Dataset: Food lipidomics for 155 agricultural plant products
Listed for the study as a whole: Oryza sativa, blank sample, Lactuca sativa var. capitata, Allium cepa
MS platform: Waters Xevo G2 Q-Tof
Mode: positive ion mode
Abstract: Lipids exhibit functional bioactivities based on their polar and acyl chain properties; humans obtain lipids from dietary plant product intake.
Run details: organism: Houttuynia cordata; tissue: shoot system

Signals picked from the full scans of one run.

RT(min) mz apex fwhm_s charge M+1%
7.39 942.800 1.3e3 9 - -
7.39 871.747 1.3e3 11 - -
7.39 1044.880 1.1e3 13 - -
7.39 755.700 1.1e3 7 - -
7.39 1311.038 1.0e3 13 1 106
7.39 918.808 1.0e3 13 - -
7.39 851.743 5.0e2 10 - -
7.42 741.660 1.8e3 7 - -
7.42 964.800 1.3e3 10 - -
7.42 972.828 8.8e2 12 - -
7.42 986.863 5.9e2 9 - -
7.42 976.817 5.6e2 11 - -
7.46 906.754 1.9e3 7 1 74
7.46 1022.848 1.8e3 12 1 54
7.46 1299.049 1.6e3 16 - -
7.46 729.637 1.2e3 9 - -
7.46 1024.822 9.3e2 11 - -
7.46 1025.726 5.8e2 17 - -
7.46 782.561 5.5e2 15 - -
7.46 716.643 5.2e2 11 - -
7.46 741.643 4.8e2 20 - -
7.49 868.765 1.9e3 12 - -
7.49 920.753 1.7e3 12 - -
7.49 739.615 1.4e3 34 - -
7.49 417.371 1.2e3 13 - -
7.49 569.480 1.0e3 23 - -
7.49 979.843 8.3e2 16 - -
7.49 1026.707 8.3e2 9 - -
7.49 983.816 8.1e2 16 - -
7.49 799.715 6.7e2 14 - -
7.49 799.671 5.8e2 17 - -
7.51 569.491 1.2e3 11 - -
7.51 782.640 9.7e2 7 - -
7.51 1024.876 9.3e2 7 - -
7.51 844.753 7.2e2 14 - -
7.51 997.874 6.4e2 9 - -
7.51 888.807 6.2e2 11 - -
7.54 843.729 1.4e3 6 - -
7.54 1325.077 1.4e3 10 - -
7.54 169.133 1.3e3 6 - -
7.54 1050.864 1.0e3 11 - -
7.54 611.555 9.8e2 5 - -
7.54 1045.874 8.8e2 6 - -
7.54 1257.000 7.8e2 6 - -
7.54 534.422 5.4e2 8 - -
7.54 887.783 5.1e2 20 - -
7.56 745.591 1.8e3 12 1 50
7.56 916.810 1.5e3 10 1 66
7.56 846.762 1.4e3 10 1 32
7.56 917.801 1.3e3 7 - -
7.56 978.787 8.6e2 6 - -
7.56 149.023 8.4e2 39 - -
7.56 392.285 5.1e2 15 - -
7.56 834.735 4.2e2 11 - -
7.56 203.176 3.5e2 8 - -
7.58 906.793 1.3e3 11 - -
7.58 927.802 1.1e3 10 - -
7.58 991.827 9.4e2 8 - -
7.58 768.646 8.5e2 6 - -
7.58 1049.858 7.3e2 11 - -
7.58 956.802 6.7e2 12 - -
7.58 860.777 6.1e2 10 - -
7.59 375.325 2.0e3 24 - -
7.59 834.772 1.0e3 6 - -
7.59 543.495 9.4e2 15 - -
7.59 1064.883 8.7e2 13 - -
7.59 1035.868 7.4e2 19 - -
7.59 1012.879 5.1e2 12 - -
7.59 988.842 5.0e2 9 - -
7.59 363.318 4.5e2 15 - -
7.59 1037.894 3.1e2 15 - -
7.62 553.433 2.4e3 10 - -
7.62 725.627 2.0e3 9 - -
7.62 668.597 1.7e3 8 - -
7.62 711.629 1.6e3 19 - -
7.62 768.691 1.4e3 25 - -
7.62 149.933 1.1e3 46 - -
7.62 1313.065 9.4e2 13 - -
7.62 1036.868 9.2e2 17 - -
7.62 712.647 8.5e2 7 - -
7.62 1313.006 7.5e2 9 - -
7.62 796.714 6.9e2 10 - -
7.62 790.670 4.9e2 7 - -
7.62 595.499 4.9e2 18 - -
7.62 1315.079 3.7e2 20 - -
7.65 871.762 1.8e3 12 - -
7.65 715.620 1.6e3 11 - -
7.65 188.957 1.4e3 9 - -
7.65 873.569 1.3e3 20 - -
7.65 554.446 1.1e3 10 - -
7.65 1038.884 1.1e3 11 - -
7.65 957.817 1.1e3 17 - -
7.65 945.853 9.6e2 7 - -
7.65 1543.188 8.8e2 7 - -
7.65 445.375 8.8e2 10 - -
7.65 1313.043 7.1e2 21 - -
7.65 177.167 7.0e2 9 - -
7.65 793.709 7.0e2 10 - -
7.65 766.630 5.7e2 10 - -
7.65 1545.184 5.6e2 9 - -
